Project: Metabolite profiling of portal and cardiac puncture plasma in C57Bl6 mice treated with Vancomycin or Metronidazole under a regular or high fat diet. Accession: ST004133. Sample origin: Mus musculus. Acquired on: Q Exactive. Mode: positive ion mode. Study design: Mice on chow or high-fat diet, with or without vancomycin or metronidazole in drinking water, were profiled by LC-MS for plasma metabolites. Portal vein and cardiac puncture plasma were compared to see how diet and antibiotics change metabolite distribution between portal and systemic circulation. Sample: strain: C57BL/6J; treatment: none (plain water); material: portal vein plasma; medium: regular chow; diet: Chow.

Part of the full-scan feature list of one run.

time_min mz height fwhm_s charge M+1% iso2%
1.80 281.172 7.9e5 5 - - -
1.80 406.313 5.1e5 3 - - -
1.80 282.168 4.9e5 4 - - -
1.80 370.105 4.3e5 2 - - -
1.80 383.203 3.7e5 4 - - -
1.80 146.059 3.4e5 2 - - -
1.80 111.080 3.0e5 3 - - -
1.80 272.148 2.7e5 4 - - -
1.80 363.175 2.6e5 2 - - -
1.80 121.100 2.4e5 9 - - -
1.80 222.057 2.0e6 4 1 18 -
1.80 223.131 1.4e6 7 - - -
1.80 143.106 7.0e5 4 - - -
1.80 122.059 6.1e5 2 - - -
1.80 126.099 5.5e5 3 - - -
1.80 202.016 4.4e5 2 - - -
1.80 322.183 4.3e5 3 - - -
1.80 362.178 4.1e5 5 - - -
1.80 310.308 3.6e5 2 - - -
1.80 83.060 3.4e5 3 - - -
1.80 508.308 3.2e5 3 - - -
1.80 359.240 3.0e5 4 - - -
1.81 434.242 2.0e6 3 - - -
1.81 244.161 1.8e6 3 - - -
1.81 225.147 1.5e6 6 1 9 -
1.81 330.188 5.8e5 3 - - -
1.81 397.198 5.2e5 3 - - -
1.81 308.292 4.4e5 3 - - -
1.81 438.194 4.1e5 3 - - -
1.81 284.183 3.3e5 6 - - -
1.81 302.194 3.0e5 10 - - -
1.81 263.126 2.9e5 2 - - -
1.81 639.764 2.5e5 2 - - -
1.81 422.235 2.1e6 4 1 23 -
1.81 347.240 2.0e6 3 1 19 -
1.81 267.157 9.1e5 9 - - -
1.81 427.191 6.5e5 3 - - -
1.81 289.190 2.2e5 2 - - -
1.82 135.080 2.3e6 4 1 12 -
1.82 260.184 1.3e6 3 - - -
1.82 175.095 6.5e5 3 - - -
1.82 83.085 3.4e5 2 - - -
1.82 258.132 3.1e5 3 - - -
1.82 275.256 2.6e5 3 - - -
1.82 245.173 1.7e6 3 1 20 -
1.82 278.194 1.5e6 3 - - -
1.82 299.183 1.3e6 9 - - -
1.82 283.150 9.9e5 3 - - -
1.82 309.165 9.8e5 3 - - -
1.82 270.168 9.1e5 7 - - -
1.82 227.163 9.0e5 6 - - -
1.82 295.115 7.2e5 3 - - -
1.82 332.241 6.9e5 7 - - -
1.82 284.292 6.9e5 3 - - -
1.82 240.121 3.7e5 2 - - -
1.82 173.131 2.7e5 2 - - -
1.82 159.937 2.6e5 3 - - -
1.82 232.026 2.6e5 1 - - -
1.82 246.132 2.5e5 4 - - -
1.82 205.121 2.4e5 2 - - -
1.83 244.189 2.7e6 3 1 13 -
1.83 460.266 2.6e6 4 - - -
1.83 437.190 1.7e6 3 - - -
1.83 157.085 1.6e6 4 - - -
1.83 208.168 7.1e5 2 - - -
1.83 285.092 6.5e5 2 - - -
1.83 369.222 4.2e5 3 - - -
1.83 209.176 3.0e5 2 - - -
1.83 218.116 2.9e5 3 - - -
1.83 369.187 2.6e5 5 - - -
1.83 214.142 2.4e5 2 - - -
1.83 211.168 2.2e5 3 - - -
1.83 350.251 2.5e6 5 1 24 -
1.83 378.282 1.9e6 3 1 22 -
1.83 286.163 1.0e6 4 - - -
1.83 198.184 9.7e5 6 - - -
1.83 209.152 6.4e5 4 - - -
1.83 251.126 5.5e5 7 - - -
1.83 254.145 4.9e5 3 - - -
1.83 202.142 4.5e5 3 - - -
1.83 191.142 3.0e5 3 - - -
1.83 256.174 2.7e5 3 - - -
1.83 223.095 2.5e5 3 - - -
1.83 529.334 2.0e5 2 - - -
1.83 211.132 1.3e6 6 - - -
1.83 387.189 1.0e6 3 1 26 -
1.83 81.069 7.1e5 2 - - -
1.83 462.274 5.5e5 2 - - -
1.83 413.175 3.8e5 3 - - -
1.83 285.121 2.7e5 3 - - -
1.83 316.173 2.7e5 5 - - -
1.83 133.064 2.6e5 3 - - -
1.83 78.802 2.5e5 2 - - -
1.83 348.199 2.4e5 3 - - -
1.83 279.193 2.0e5 3 - - -
1.84 231.157 1.7e6 4 - - -
1.84 373.183 1.4e6 3 1 19 -
1.84 408.220 1.2e6 3 - - -
1.84 611.245 1.0e6 5 - - -
1.84 293.133 8.3e5 3 - - -
1.84 289.182 7.8e5 3 - - -
1.84 522.220 4.6e5 3 - - -
1.84 480.277 4.0e5 2 - - -
1.84 73.264 3.3e5 2 - - -
1.84 269.134 2.9e6 3 1 15 -
1.84 313.198 1.5e6 7 1 22 52
1.84 248.184 6.7e5 5 - - -
1.84 228.122 6.3e5 5 - - -
1.84 79.054 4.6e5 2 - - -
1.84 480.209 4.4e5 5 - - -
1.84 445.240 3.6e5 5 - - -
1.84 347.259 3.5e5 1 - - -
1.84 627.239 3.1e5 4 - - -
1.84 385.182 2.5e5 3 - - -
1.85 356.210 1.0e6 4 - - -
1.85 323.181 8.6e5 3 - - -
1.85 234.132 6.3e5 3 - - -
1.85 143.069 4.6e5 3 - - -
1.85 114.091 2.7e5 9 - - -
1.85 346.256 8.2e5 4 - - -
1.85 316.210 8.1e5 2 - - -
1.85 359.167 7.3e5 5 1 19 -
1.85 331.209 6.0e5 3 - - -
1.85 494.189 4.7e5 3 - - -
1.85 212.127 2.7e5 2 - - -
1.85 232.161 2.5e5 3 - - -
1.85 377.178 2.4e5 2 - - -
1.85 416.233 2.1e5 3 - - -
1.86 283.188 2.5e6 3 1 16 -
1.86 153.090 2.4e6 6 - - -
1.86 311.123 8.4e5 2 - - -
1.86 394.204 8.0e5 3 - - -
1.86 133.100 4.8e5 3 - - -
1.86 74.096 4.8e5 6 - - -
1.86 242.137 2.0e6 5 - - -
1.86 243.194 8.9e5 4 - - -
1.86 179.106 7.1e5 4 - - -
1.86 151.111 4.5e5 4 - - -
1.86 317.193 3.8e5 3 - - -
1.86 389.183 3.1e5 2 - - -
1.86 277.141 2.7e5 2 - - -
1.86 266.174 2.3e5 1 - - -
1.87 336.235 1.9e6 3 - - -
1.87 197.116 1.7e6 7 1 16 -
1.87 341.191 1.4e6 3 1 19 -
1.87 625.260 1.2e6 4 1 54 -
1.87 129.054 6.5e5 3 - - -
1.87 364.266 5.4e5 2 - - -
1.87 109.064 5.3e5 2 - - -
1.87 345.152 5.2e5 3 - - -
1.87 361.219 4.9e5 7 - - -
1.87 378.355 4.5e5 3 - - -
1.87 147.064 3.9e5 3 - - -
1.87 639.756 2.8e5 4 - - -
1.87 429.281 2.7e5 3 - - -
1.87 300.186 2.5e5 2 - - -
1.87 460.213 2.5e6 2 1 29 -
1.87 192.137 6.3e5 2 - - -
1.87 380.188 4.2e5 2 - - -
1.87 101.059 3.4e5 1 - - -
1.87 279.017 1.5e6 4 - - -
1.87 239.126 1.3e6 9 1 21 -
1.87 364.339 9.4e5 2 1 26 -
1.87 111.043 8.1e5 3 - - -
1.87 250.163 7.9e5 3 - - -
1.87 214.106 6.4e5 3 - - -
1.87 282.277 4.8e5 2 - - -
1.87 354.334 3.2e5 2 - - -
1.87 292.200 3.1e5 4 - - -
1.87 524.236 3.0e5 1 - - -
1.87 154.093 2.8e5 2 - - -
1.87 205.121 2.7e5 3 - - -
1.87 115.038 2.4e5 4 - - -
1.87 351.327 2.3e5 2 - - -
1.88 304.209 2.9e6 3 1 18 -
1.88 327.175 2.8e6 3 1 24 -
1.88 137.059 2.4e6 3 1 6 -
1.88 183.101 1.5e6 8 1 17 -
1.88 190.106 1.2e6 3 - - -
1.88 163.074 8.0e5 2 - - -
1.88 181.085 7.7e5 3 - - -
1.88 270.176 7.4e5 2 - - -
1.88 127.075 6.7e5 3 - - -
1.88 165.090 6.4e5 5 - - -
1.88 255.120 5.8e5 3 - - -
1.88 347.313 4.1e5 1 - - -
1.88 283.172 3.6e5 2 - - -
1.88 221.077 3.5e5 2 - - -
1.88 356.129 3.4e5 2 - - -
1.88 285.131 3.4e5 3 - - -
1.88 493.213 3.3e5 2 - - -
1.88 282.028 3.1e5 3 - - -
1.88 571.083 3.0e5 2 - - -
1.88 70.010 3.0e5 2 - - -
1.88 248.147 2.8e6 4 1 13 -
1.88 244.153 2.7e6 4 1 15 -
1.88 285.167 2.3e6 6 1 25 40
1.88 137.095 1.0e6 13 - - -
1.88 310.059 7.2e5 4 - - -
1.88 123.043 5.1e5 2 - - -
